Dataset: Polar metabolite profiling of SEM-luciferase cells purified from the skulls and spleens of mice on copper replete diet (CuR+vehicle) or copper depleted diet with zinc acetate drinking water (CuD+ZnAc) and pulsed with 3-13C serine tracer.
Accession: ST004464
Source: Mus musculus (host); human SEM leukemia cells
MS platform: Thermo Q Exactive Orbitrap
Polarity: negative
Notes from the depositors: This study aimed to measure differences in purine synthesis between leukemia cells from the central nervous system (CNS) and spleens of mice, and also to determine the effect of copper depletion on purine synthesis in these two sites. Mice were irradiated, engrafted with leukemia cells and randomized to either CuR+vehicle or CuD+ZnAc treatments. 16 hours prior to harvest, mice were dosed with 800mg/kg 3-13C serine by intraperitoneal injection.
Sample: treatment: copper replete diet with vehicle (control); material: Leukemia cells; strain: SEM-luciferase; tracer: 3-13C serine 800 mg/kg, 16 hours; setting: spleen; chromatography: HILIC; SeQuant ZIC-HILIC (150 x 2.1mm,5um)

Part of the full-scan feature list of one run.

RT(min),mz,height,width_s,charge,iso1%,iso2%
9.53,274.010,7.9e5,8,-,-,-
9.53,567.044,6.3e5,13,-,-,-
9.53,310.032,5.5e5,11,-,-,-
9.53,464.049,4.1e5,10,-,-,-
9.53,137.941,3.8e5,72,-,-,-
9.53,116.072,3.6e5,62,-,-,-
9.53,78.960,2.2e5,15,-,-,-
9.54,243.028,3.3e6,14,-,-,-
9.54,557.080,2.5e6,11,1,22,-
9.54,332.040,1.7e6,14,-,-,-
9.54,350.051,1.3e6,15,-,-,-
9.54,515.106,6.8e5,9,-,-,-
9.54,888.117,5.4e5,7,-,-,-
9.54,589.012,5.2e5,10,-,-,-
9.54,320.063,4.9e5,14,-,-,-
9.54,435.056,4.9e5,10,-,-,-
9.54,171.042,4.5e5,24,-,-,-
9.54,231.052,3.9e5,16,-,-,-
9.54,187.098,3.8e5,34,-,-,-
9.54,372.032,3.6e5,13,-,-,-
9.54,487.076,3.3e5,8,-,-,-
9.54,294.084,3.1e5,10,-,-,-
9.54,293.052,2.8e5,10,-,-,-
9.54,251.042,2.3e5,14,-,-,-
9.56,354.022,1.3e6,13,-,-,-
9.56,292.021,1.2e6,14,-,-,-
9.56,708.065,6.1e5,9,-,-,-
9.56,954.127,5.6e5,9,-,-,-
9.56,411.059,5.5e5,10,-,-,-
9.56,495.041,5.1e5,14,-,-,-
9.56,849.085,4.9e5,10,-,-,-
9.56,275.014,4.3e5,48,-,-,-
9.56,91.717,3.3e5,54,-,-,-
9.56,179.992,2.2e5,10,-,-,-
9.58,464.098,6.3e5,13,-,-,-
9.58,116.036,5.0e5,37,-,-,-
9.58,175.989,4.8e5,15,-,-,-
9.58,282.028,4.6e5,9,-,-,-
9.58,145.051,4.4e5,68,-,-,-
9.58,233.031,4.1e5,47,-,-,-
9.58,219.052,4.1e5,13,-,-,-
9.58,229.084,3.6e5,13,-,-,-
9.58,281.053,3.6e5,14,-,-,-
9.58,337.332,3.5e5,40,-,-,-
9.58,614.080,3.4e5,10,-,-,-
9.58,183.030,3.2e5,24,-,-,-
9.58,201.041,2.8e5,21,-,-,-
9.58,561.052,2.6e5,11,-,-,-
9.58,104.036,2.3e5,11,-,-,-
9.58,479.087,2.0e5,11,-,-,-
9.60,377.035,1.7e6,14,2,30,-
9.60,270.039,1.3e6,13,-,-,-
9.60,202.073,1.1e6,31,-,-,-
9.60,755.104,7.7e5,7,-,-,-
9.60,482.042,5.5e5,19,-,-,-
9.60,171.030,3.5e5,36,-,-,-
9.62,695.092,2.2e6,10,1,39,13
9.62,845.114,2.1e6,9,1,22,-
9.62,523.074,1.8e6,15,1,25,-
9.62,323.079,1.6e6,18,-,-,-
9.62,896.121,9.0e5,6,-,-,-
9.62,288.050,8.4e5,11,-,-,-
9.62,316.045,8.1e5,15,-,-,-
9.62,629.082,7.9e5,9,-,-,-
9.62,149.028,4.9e5,14,-,-,-
9.62,312.027,4.0e5,15,-,-,-
9.62,366.972,3.8e5,44,-,-,-
9.62,726.075,3.1e5,7,-,-,-
9.64,704.093,2.9e6,8,1,18,-
9.64,563.072,1.9e6,11,1,14,-
9.64,770.104,1.8e6,10,1,46,-
9.64,911.122,1.4e6,8,1,47,-
9.64,275.126,1.2e6,13,-,-,-
9.64,141.009,1.0e6,17,-,-,-
9.64,755.077,1.0e6,15,1,34,-
9.64,369.023,8.6e5,17,-,-,-
9.64,384.132,5.6e5,13,-,-,-
9.64,986.131,4.4e5,7,-,-,-
9.64,977.131,4.1e5,7,-,-,-
9.64,338.027,3.6e5,22,-,-,-
9.64,199.020,3.4e5,11,-,-,-
9.64,200.974,3.1e5,17,-,-,-
9.66,422.052,2.7e6,10,1,16,-
9.66,444.034,2.4e6,11,-,-,-
9.66,161.010,1.1e6,71,-,-,-
9.66,217.990,1.0e6,14,-,-,-
9.66,510.042,1.0e6,11,-,-,-
9.66,154.981,6.6e5,21,-,-,-
9.66,98.490,4.3e5,50,-,-,-
9.66,605.118,4.2e5,8,-,-,-
9.66,347.024,4.1e5,7,-,-,-
9.66,388.020,3.3e5,9,-,-,-
9.66,241.961,3.3e5,18,-,-,-
9.66,382.551,3.2e5,16,-,-,-
9.66,195.030,2.6e5,14,-,-,-
9.68,161.994,1.2e6,20,-,-,-
9.68,197.978,9.1e5,9,-,-,-
9.68,314.029,8.6e5,17,-,-,-
9.68,454.573,6.6e5,15,-,-,-
9.68,651.063,5.7e5,9,-,-,-
9.68,585.054,5.2e5,9,-,-,-
9.68,630.076,5.1e5,7,-,-,-
9.68,118.999,5.0e5,24,-,-,-
9.68,318.988,4.3e5,13,-,-,-
9.68,139.968,4.3e5,11,-,-,-
9.68,197.972,4.2e5,10,-,-,-
9.68,209.020,3.9e5,20,-,-,-
9.68,379.967,3.3e5,13,-,-,-
9.68,365.010,2.7e5,17,-,-,-
9.70,555.065,2.0e6,11,1,22,-
9.70,228.997,6.9e5,13,-,-,-
9.70,140.057,5.6e5,13,-,-,-
9.70,231.028,5.5e5,13,-,-,-
9.70,223.995,2.9e5,10,-,-,-
9.70,115.040,2.3e5,18,-,-,-
9.72,370.017,4.7e5,11,-,-,-
9.72,246.043,2.3e5,16,-,-,-
9.72,140.983,2.2e5,8,-,-,-
9.74,399.044,1.0e6,16,-,-,-
9.74,802.070,6.8e5,7,-,-,-
9.74,223.025,3.4e5,16,-,-,-
9.74,182.994,3.2e5,15,-,-,-
9.74,382.967,2.4e5,22,-,-,-
9.74,217.017,2.3e5,9,-,-,-
9.75,379.009,1.6e6,9,-,-,-
9.75,400.991,1.2e6,10,-,-,-
9.75,415.038,1.0e6,11,-,-,-
9.75,661.049,8.4e5,8,-,-,-
9.75,520.028,6.8e5,8,-,-,-
9.75,727.059,4.6e5,7,-,-,-
9.75,542.010,3.7e5,8,-,-,-
9.75,868.079,3.0e5,5,-,-,-
9.75,943.089,2.2e5,5,-,-,-
9.77,197.997,9.1e5,28,-,-,-
9.77,759.029,7.5e5,6,-,-,-
9.77,175.033,7.2e5,18,-,-,-
9.77,381.982,5.7e5,45,-,-,-
9.77,85.005,4.6e5,44,-,-,-
9.77,602.989,4.3e5,13,-,-,-
9.77,857.004,3.8e5,9,-,-,-
9.77,201.052,3.5e5,11,-,-,-
9.77,285.026,3.3e5,23,-,-,-
9.77,622.072,2.5e5,8,-,-,-
9.77,437.035,2.3e5,14,-,-,-
9.77,166.051,2.2e5,16,-,-,-
9.79,259.971,3.4e6,16,-,-,-
9.79,133.015,3.0e6,22,-,-,-
9.79,229.012,2.6e6,20,-,-,-
9.79,424.043,1.8e6,15,-,-,-
9.79,476.986,1.2e6,8,-,-,-
9.79,618.008,1.2e6,8,-,-,-
9.79,578.961,6.6e5,24,-,-,-
9.79,326.974,4.4e5,10,-,-,-
9.79,498.968,4.1e5,8,-,-,-
9.79,351.094,3.5e5,28,-,-,-
9.79,200.021,3.2e5,38,-,-,-
9.79,421.056,2.7e5,15,-,-,-
9.79,333.020,2.5e5,17,-,-,-
9.79,411.049,2.2e5,13,-,-,-
9.81,422.028,2.5e6,14,-,-,-
9.81,357.949,1.9e6,15,-,-,-
9.81,80.965,1.6e6,16,-,-,-
9.81,304.992,1.1e6,11,-,-,-
9.81,715.986,9.8e5,9,-,-,-
9.81,307.008,9.5e5,13,-,-,-
9.81,453.994,3.7e5,11,-,-,-
9.81,524.000,3.2e5,16,-,-,-
9.81,455.086,3.2e5,10,-,-,-
9.81,378.038,3.1e5,24,-,-,-
9.81,96.995,3.0e5,17,-,-,-
9.81,684.017,2.6e5,6,-,-,-
9.81,341.089,2.3e5,9,-,-,-
9.81,129.056,2.2e5,11,-,-,-
9.81,171.103,2.1e5,14,-,-,-
9.83,335.967,2.3e6,13,-,-,-
9.83,433.944,1.4e6,11,-,-,-
9.83,88.988,1.2e6,49,-,-,-
9.83,813.963,7.0e5,8,-,-,-
9.83,326.990,6.2e5,10,-,-,-
9.83,393.038,4.1e5,11,-,-,-
9.83,198.005,3.5e5,21,-,-,-
9.83,140.977,3.4e5,13,-,-,-
9.83,694.924,3.3e5,13,-,-,-
9.83,428.059,2.4e5,13,-,-,-
9.83,202.036,2.0e5,11,-,-,-
9.85,103.004,1.3e6,20,-,-,-
9.85,379.034,9.8e5,16,-,-,-
9.85,672.942,9.8e5,9,-,-,-
9.85,574.964,9.4e5,10,-,-,-
9.85,96.973,8.6e5,18,-,-,-
9.85,455.926,8.1e5,13,-,-,-
9.85,239.994,6.5e5,13,-,-,-
9.85,463.065,6.5e5,14,-,-,-
9.85,521.060,5.6e5,15,-,-,-
9.85,770.921,4.8e5,7,-,-,-
9.85,493.946,4.4e5,17,-,-,-
9.85,154.004,4.2e5,17,-,-,-
9.85,245.007,3.9e5,8,-,-,-
9.85,596.945,2.5e5,8,-,-,-
9.85,268.984,2.4e5,11,-,-,-
9.87,288.997,2.2e6,15,-,-,-
9.87,531.921,1.0e6,10,-,-,-
9.87,175.017,6.0e5,32,-,-,-
9.87,175.032,5.3e5,11,-,-,-
9.87,178.941,4.2e5,15,-,-,-
9.87,553.903,2.8e5,8,-,-,-
9.87,296.983,2.7e5,7,-,-,-
9.87,236.903,2.6e5,10,-,-,-
9.87,233.079,2.6e5,15,-,-,-
9.87,197.911,2.4e5,8,-,-,-
9.87,254.972,2.3e5,12,-,-,-
9.89,158.926,1.9e6,15,-,-,-
9.89,174.947,1.4e6,23,-,-,-
9.89,390.902,5.7e5,8,-,-,-
9.89,407.084,4.9e5,17,-,-,-
9.89,134.944,4.2e5,20,-,-,-
9.89,421.041,3.3e5,26,-,-,-
9.89,172.026,3.3e5,24,-,-,-
9.89,265.149,2.9e5,7,-,-,-
9.89,489.995,2.7e5,10,-,-,-
9.89,281.250,2.3e5,17,-,-,-
9.89,298.047,2.2e5,10,-,-,-
9.89,475.991,2.2e5,12,-,-,-
9.89,201.982,2.1e5,13,-,-,-
9.89,330.880,2.0e5,9,-,-,-
9.91,420.023,3.0e6,12,1,10,-
9.91,277.944,1.9e6,16,-,-,-
9.91,261.110,1.6e6,12,-,-,-
9.91,132.947,1.1e6,16,-,-,-
9.91,412.884,1.1e6,12,-,-,-
9.91,98.974,9.3e5,22,-,-,-
9.91,273.002,9.0e5,18,-,-,-
9.91,196.951,7.9e5,10,-,-,-
9.91,232.903,4.7e5,8,-,-,-
9.91,135.971,3.5e5,33,-,-,-
9.91,183.013,3.4e5,37,-,-,-
9.91,494.939,3.1e5,9,-,-,-
9.91,243.099,2.9e5,7,-,-,-
9.91,304.983,2.8e5,10,-,-,-
9.91,240.052,2.6e5,9,-,-,-
9.91,228.029,2.4e5,21,-,-,-
9.91,459.907,1.7e5,8,-,-,-
9.93,492.944,2.7e6,18,-,-,-
9.93,198.918,1.3e6,16,-,-,-
9.93,185.010,5.5e5,43,-,-,-
9.93,426.939,3.7e5,67,-,-,-
9.93,334.881,3.7e5,13,-,-,-
9.93,396.972,3.5e5,16,-,-,-
9.93,136.962,3.2e5,31,-,-,-
9.93,225.041,2.5e5,7,-,-,-
9.93,229.036,2.1e5,23,-,-,-
9.95,333.060,3.6e6,13,1,11,-
9.95,134.018,3.3e6,5,-,-,-
9.95,314.906,2.4e6,15,-,-,-
9.95,395.029,1.2e6,10,-,-,-
9.95,177.004,7.7e5,16,-,-,-
9.95,96.972,7.1e5,18,-,-,-
9.95,133.009,5.9e5,3,-,-,-
9.95,293.052,3.3e5,36,-,-,-
9.95,359.087,3.1e5,6,-,-,-
9.95,194.938,3.1e5,16,-,-,-
9.95,294.084,2.8e5,32,-,-,-
9.97,259.023,3.0e6,14,-,-,-
9.97,377.018,2.8e6,10,-,-,-
9.97,393.013,2.1e6,10,-,-,-
9.97,280.036,9.6e5,20,-,-,-
9.97,376.022,8.5e5,8,-,-,-
9.97,277.033,8.4e5,14,-,-,-
9.97,361.023,7.5e5,13,-,-,-
9.97,357.001,6.3e5,13,-,-,-
9.97,140.036,6.3e5,102,-,-,-
9.97,337.042,5.8e5,26,-,-,-
9.97,394.032,4.8e5,8,-,-,-
9.97,392.017,4.2e5,17,-,-,-
9.97,198.005,3.5e5,21,-,-,-
9.97,407.098,2.8e5,16,-,-,-
9.97,294.180,2.2e5,18,-,-,-
9.97,692.985,2.0e5,10,-,-,-
9.97,422.041,1.7e5,9,-,-,-
9.98,254.914,4.7e5,17,-,-,-
9.98,434.040,4.6e5,14,-,-,-
9.98,84.009,3.4e5,94,-,-,-
10.00,161.046,1.9e6,22,-,-,-
10.00,239.078,4.1e5,18,-,-,-
10.00,259.046,3.6e5,54,-,-,-
10.00,499.202,1.6e5,14,-,-,-
10.02,252.974,8.6e5,12,-,-,-
10.02,141.020,6.0e5,29,-,-,-
10.02,276.988,5.0e5,26,-,-,-
10.02,541.086,3.3e5,18,-,-,-
10.02,423.079,3.0e5,30,-,-,-
10.02,352.974,3.0e5,40,-,-,-
10.02,294.984,2.7e5,27,-,-,-
10.02,289.038,2.5e5,7,-,-,-
10.02,168.031,2.3e5,21,-,-,-
10.02,247.027,2.2e5,12,-,-,-
10.02,241.036,2.1e5,13,-,-,-
10.02,377.074,1.9e5,9,-,-,-
10.02,240.052,1.6e5,7,-,-,-
10.04,319.012,3.6e6,12,1,9,-
10.04,348.027,3.3e6,24,-,-,-
10.04,318.016,1.1e6,12,-,-,-
10.04,336.063,1.1e6,15,-,-,-
10.04,270.987,9.9e5,25,-,-,-
10.04,118.952,9.5e5,33,-,-,-
10.04,299.016,6.2e5,14,-,-,-
10.04,320.076,3.6e5,10,-,-,-
10.04,238.977,3.0e5,8,-,-,-
10.04,304.038,2.9e5,15,-,-,-
10.04,485.187,2.9e5,18,-,-,-
10.04,463.075,2.7e5,7,-,-,-
10.04,138.002,2.2e5,17,-,-,-
10.04,601.140,1.8e5,9,-,-,-
10.04,410.961,1.8e5,12,-,-,-
10.06,332.032,2.5e6,15,-,-,-
10.06,133.020,2.3e6,15,-,-,-
10.06,133.009,2.1e6,15,-,-,-
10.06,133.019,1.9e6,10,-,-,-
10.06,305.033,9.8e5,18,-,-,-
10.06,133.008,8.4e5,16,-,-,-
10.06,319.038,6.2e5,13,-,-,-
10.06,215.033,5.1e5,16,-,-,-
10.06,133.025,4.0e5,8,-,-,-
10.06,119.017,3.8e5,10,-,-,-
10.06,225.062,3.0e5,16,-,-,-
10.06,296.016,2.7e5,10,-,-,-
10.06,128.010,2.2e5,16,-,-,-
10.06,321.064,2.2e5,8,-,-,-
10.06,199.025,2.1e5,15,-,-,-
10.06,291.009,1.9e5,18,-,-,-
10.08,174.013,9.9e5,29,-,-,-
10.08,230.992,5.1e5,13,-,-,-
10.08,481.065,3.4e5,18,-,-,-
10.08,154.994,3.4e5,65,-,-,-
10.08,136.950,3.1e5,32,-,-,-
10.08,243.063,2.9e5,25,-,-,-
10.08,154.051,2.7e5,38,-,-,-
10.10,170.994,2.7e6,14,1,7,-
10.10,303.037,1.5e6,25,-,-,-
10.10,316.037,1.3e6,13,-,-,-
10.10,350.043,9.1e5,16,-,-,-
10.10,308.993,7.6e5,9,-,-,-
10.10,159.011,6.2e5,12,-,-,-
10.10,307.990,4.4e5,43,-,-,-
10.10,465.071,3.4e5,12,-,-,-
10.10,331.031,2.9e5,17,-,-,-
10.10,235.046,2.9e5,24,-,-,-
10.10,327.181,2.4e5,7,-,-,-
10.10,100.012,1.9e5,9,-,-,-
10.10,136.986,1.8e5,6,-,-,-
10.12,265.057,7.1e5,15,-,-,-
10.12,172.002,4.8e5,16,-,-,-
10.12,201.039,3.6e5,18,-,-,-
10.12,187.025,3.3e5,37,-,-,-
10.12,127.040,2.4e5,7,-,-,-
10.12,163.062,2.1e5,20,-,-,-
10.12,261.073,1.9e5,7,-,-,-
10.12,168.044,1.6e5,10,-,-,-
10.14,543.031,5.6e5,12,-,-,-
10.14,461.059,5.2e5,16,-,-,-
10.14,301.021,2.7e5,17,-,-,-
10.14,195.030,2.6e5,25,-,-,-
10.14,207.030,2.4e5,16,-,-,-
10.14,164.036,2.1e5,18,-,-,-
10.14,159.067,1.9e5,8,-,-,-
10.14,738.988,1.9e5,7,-,-,-
10.14,189.005,1.4e5,10,-,-,-
10.16,315.017,2.2e6,14,1,14,-
10.16,112.988,1.5e6,46,-,-,-
10.16,133.057,4.8e5,9,-,-,-
10.16,125.036,4.4e5,20,-,-,-
10.16,373.023,4.1e5,25,-,-,-
10.16,284.268,3.9e5,58,-,-,-
10.16,132.974,3.5e5,12,-,-,-
10.16,236.989,2.3e5,9,-,-,-
10.18,323.063,3.1e6,33,1,16,-
10.18,365.038,3.0e6,28,1,17,-
10.18,307.032,1.7e6,16,-,-,-
10.18,432.560,5.2e5,9,2,46,-
10.18,314.021,5.1e5,15,-,-,-
10.18,565.014,4.7e5,12,-,-,-
10.18,263.041,3.2e5,16,-,-,-
10.18,298.157,3.1e5,23,-,-,-
10.18,391.090,2.9e5,14,-,-,-
10.18,233.031,2.6e5,31,-,-,-
10.18,131.024,2.3e5,12,-,-,-
10.20,629.139,1.4e6,12,1,26,-
10.20,250.973,1.3e6,12,-,-,-
10.20,382.552,1.1e6,14,-,-,-
10.20,309.047,8.3e5,21,-,-,-
10.20,467.036,6.5e5,14,-,-,-
10.20,380.065,6.5e5,17,-,-,-
10.20,477.071,5.1e5,24,-,-,-
10.20,866.130,4.3e5,13,-,-,-
10.20,568.983,3.7e5,27,-,-,-
10.20,213.041,2.8e5,24,-,-,-
10.20,335.018,1.9e5,27,-,-,-
10.20,214.985,1.9e5,17,-,-,-
10.20,129.092,1.9e5,30,-,-,-
10.20,380.053,1.6e5,9,-,-,-
